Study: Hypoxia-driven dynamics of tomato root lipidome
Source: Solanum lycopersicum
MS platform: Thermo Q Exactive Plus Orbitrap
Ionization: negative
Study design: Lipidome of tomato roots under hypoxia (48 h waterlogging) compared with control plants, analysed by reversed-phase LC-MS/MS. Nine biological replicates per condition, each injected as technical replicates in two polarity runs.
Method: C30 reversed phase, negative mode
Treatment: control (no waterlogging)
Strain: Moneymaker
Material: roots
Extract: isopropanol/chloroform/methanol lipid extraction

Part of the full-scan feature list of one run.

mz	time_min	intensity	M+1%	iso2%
118.935	21.24	8.4e4	-	-
136.890	21.24	7.9e4	-	-
149.936	21.26	4.6e5	-	-
113.925	21.26	4.3e5	-	-
258.901	21.26	3.5e5	-	-
222.878	21.26	2.7e5	-	-
101.932	21.26	2.6e5	-	-
248.960	21.26	2.0e5	-	-
808.629	21.26	1.8e5	49	21
219.878	21.26	1.8e5	-	-
216.879	21.26	1.6e5	-	-
200.858	21.26	1.5e5	-	-
130.928	21.26	1.5e5	-	-
224.880	21.26	1.1e5	-	-
197.963	21.26	9.6e4	-	-
259.901	21.26	9.5e4	-	-
159.893	21.26	7.7e4	-	-
117.935	21.28	6.3e5	-	-
156.980	21.28	5.3e5	-	-
142.928	21.28	3.3e5	-	-
160.917	21.28	1.9e5	-	-
271.016	21.28	1.1e5	-	-
190.888	21.28	9.0e4	-	-
129.054	21.28	8.5e4	-	-
741.645	21.28	8.2e4	24	-
113.023	21.29	2.1e5	-	-
854.619	21.29	1.6e5	60	23
888.671	21.29	1.2e5	73	18
112.980	21.31	1.4e5	-	-
116.920	21.33	5.0e5	-	-
843.636	21.36	4.2e5	59	18
112.944	21.39	9.5e4	-	-
113.023	21.40	1.6e5	-	-
113.022	21.42	7.4e4	-	-
740.642	21.43	1.9e5	-	-
976.738	21.43	1.4e5	62	24
117.935	21.46	3.3e5	-	-
113.023	21.47	2.2e5	-	-
146.922	21.47	1.7e5	-	-
698.631	21.47	8.2e4	42	-
134.893	21.48	2.1e5	-	-
117.935	21.50	4.6e5	-	-
112.944	21.51	1.3e5	-	-
495.478	21.51	7.3e4	35	-
160.892	21.52	6.9e4	-	-
160.917	21.55	2.3e5	-	-
112.981	21.55	1.4e5	-	-
158.990	21.56	8.0e4	-	-
130.928	21.57	1.5e5	-	-
113.925	21.58	4.3e5	-	-
142.928	21.58	3.4e5	-	-
101.932	21.58	2.7e5	-	-
114.933	21.58	2.7e5	-	-
916.710	21.58	1.8e5	61	22
136.890	21.58	1.3e5	-	-
115.924	21.58	6.8e4	-	-
118.923	21.59	3.1e5	-	-
727.621	21.59	1.4e5	47	-
118.926	21.59	1.4e5	-	-
810.556	21.59	1.3e5	43	-
147.920	21.59	1.2e5	-	-
134.921	21.59	9.9e4	-	-
134.893	21.60	3.9e5	-	-
700.602	21.60	7.3e4	53	41
113.023	21.61	1.5e5	-	-
664.623	21.62	1.0e5	51	14
112.945	21.65	1.7e5	-	-
146.927	21.65	8.0e4	-	-
158.990	21.65	6.8e4	-	-
898.655	21.69	1.9e5	59	-
869.652	21.69	8.9e4	53	27
112.980	21.71	1.6e5	-	-
121.028	21.71	1.5e5	-	-
881.652	21.75	3.4e5	60	20
113.022	21.75	2.1e5	-	-
728.642	21.75	8.2e4	46	-
213.910	21.76	1.6e5	-	-
112.946	21.76	1.7e5	-	-
210.916	21.78	8.8e4	-	-
130.928	21.79	1.5e5	-	-
113.925	21.80	4.0e5	-	-
258.901	21.80	2.9e5	-	-
200.858	21.80	1.3e5	-	-
259.901	21.80	7.9e4	-	-
159.893	21.80	7.1e4	-	-
113.988	21.81	5.3e5	-	-
117.918	21.81	2.5e5	-	-
271.016	21.81	1.2e5	-	-
162.892	21.81	9.7e4	-	-
294.950	21.81	8.2e4	-	-
854.619	21.84	7.9e4	54	24
884.638	21.84	7.1e4	67	19
740.642	21.85	1.4e5	52	-
808.629	21.87	1.5e5	40	21
113.023	21.88	2.3e5	-	-
800.618	21.88	1.8e5	57	17
114.988	21.88	1.3e5	-	-
342.855	21.90	8.0e4	-	-
112.945	21.92	2.0e5	-	-
146.922	21.92	1.7e5	-	-
239.059	21.92	1.0e5	-	-
313.079	21.92	7.5e4	28	16
101.634	21.92	7.0e4	-	-
112.946	21.95	1.8e5	-	-
248.960	21.96	2.8e5	-	-
112.945	21.99	2.0e5	-	-
113.988	22.00	6.6e5	-	-
116.919	22.00	5.8e5	-	-
231.931	22.00	2.3e5	-	-
180.972	22.00	9.4e4	-	-
112.946	22.01	1.8e5	-	-
112.980	22.01	1.7e5	-	-
113.024	22.01	1.7e5	-	-
114.988	22.01	1.3e5	-	-
129.054	22.01	7.3e4	-	-
113.023	22.03	2.2e5	-	-
113.988	22.04	5.9e5	-	-
112.981	22.06	1.7e5	-	-
826.633	22.10	8.2e4	-	-
130.928	22.12	1.2e5	-	-
117.918	22.14	2.2e5	-	-
895.667	22.14	1.0e5	66	21
149.936	22.16	5.3e5	-	-
115.915	22.16	7.0e4	-	-
694.636	22.16	1.6e5	58	13
197.962	22.16	9.8e4	-	-
173.081	22.17	5.6e5	6	-
159.065	22.17	4.1e5	-	-
128.034	22.17	2.8e5	-	-
137.023	22.17	2.6e5	-	-
129.018	22.17	1.9e5	-	-
293.176	22.17	1.8e5	11	-
138.018	22.17	1.6e5	-	-
162.019	22.17	1.5e5	-	-
130.928	22.17	1.4e5	-	-
103.039	22.17	1.4e5	-	-
158.990	22.17	1.2e5	-	-
143.034	22.17	1.1e5	-	-
165.018	22.17	1.1e5	-	-
157.050	22.17	1.1e5	-	-
585.526	22.17	1.1e5	44	-
201.113	22.17	8.6e4	-	-
171.065	22.17	8.5e4	-	-
116.034	22.17	8.3e4	-	-
294.950	22.17	8.1e4	-	-
128.927	22.17	7.9e4	-	-
185.081	22.17	7.9e4	-	-
186.113	22.17	7.1e4	-	-
336.856	22.17	7.0e4	-	-
130.050	22.17	6.7e4	-	-
930.725	22.17	6.6e4	63	27
133.922	22.20	3.6e5	-	-
142.928	22.20	3.5e5	-	-
258.901	22.20	3.5e5	-	-
134.893	22.20	3.3e5	-	-
160.917	22.20	2.2e5	-	-
220.877	22.20	1.9e5	-	-
131.914	22.20	1.6e5	-	-
112.980	22.20	1.4e5	-	-
210.916	22.20	1.1e5	-	-
190.888	22.20	1.0e5	-	-
158.968	22.20	7.0e4	-	-
113.925	22.23	4.6e5	-	-
222.878	22.23	2.9e5	-	-
114.933	22.23	2.6e5	-	-
101.932	22.23	2.3e5	-	-
219.878	22.23	1.9e5	8	59
200.858	22.23	1.2e5	-	-
218.877	22.23	1.1e5	-	-
136.890	22.23	1.1e5	-	-
134.921	22.23	1.0e5	-	-
160.978	22.23	9.7e4	-	-
259.901	22.23	9.5e4	-	-
100.925	22.24	2.0e5	-	-
216.879	22.24	1.7e5	-	-
224.880	22.24	1.3e5	-	-
160.892	22.24	7.4e4	-	-
160.934	22.24	6.8e4	-	-
101.923	22.24	6.6e4	-	-
838.630	22.26	2.9e5	47	18
792.634	22.26	2.2e5	53	12
213.910	22.26	1.9e5	10	-
724.647	22.28	4.3e5	59	16
117.935	22.30	5.0e5	-	-
261.914	22.30	1.2e5	-	-
112.980	22.30	9.3e4	-	-
116.920	22.32	2.4e5	-	-
228.905	22.32	1.3e5	-	-
113.988	22.34	3.0e5	-	-
113.988	22.37	2.5e5	-	-
112.946	22.44	7.0e4	-	-
883.667	22.47	2.9e5	59	21
898.700	22.47	8.7e4	-	-
975.563	22.49	8.2e4	69	28
113.988	22.51	2.5e5	-	-
112.946	22.51	7.9e4	-	-
113.988	22.54	3.2e5	-	-
113.023	22.55	1.3e5	-	-
117.935	22.56	1.9e5	-	-
112.980	22.56	1.1e5	-	-
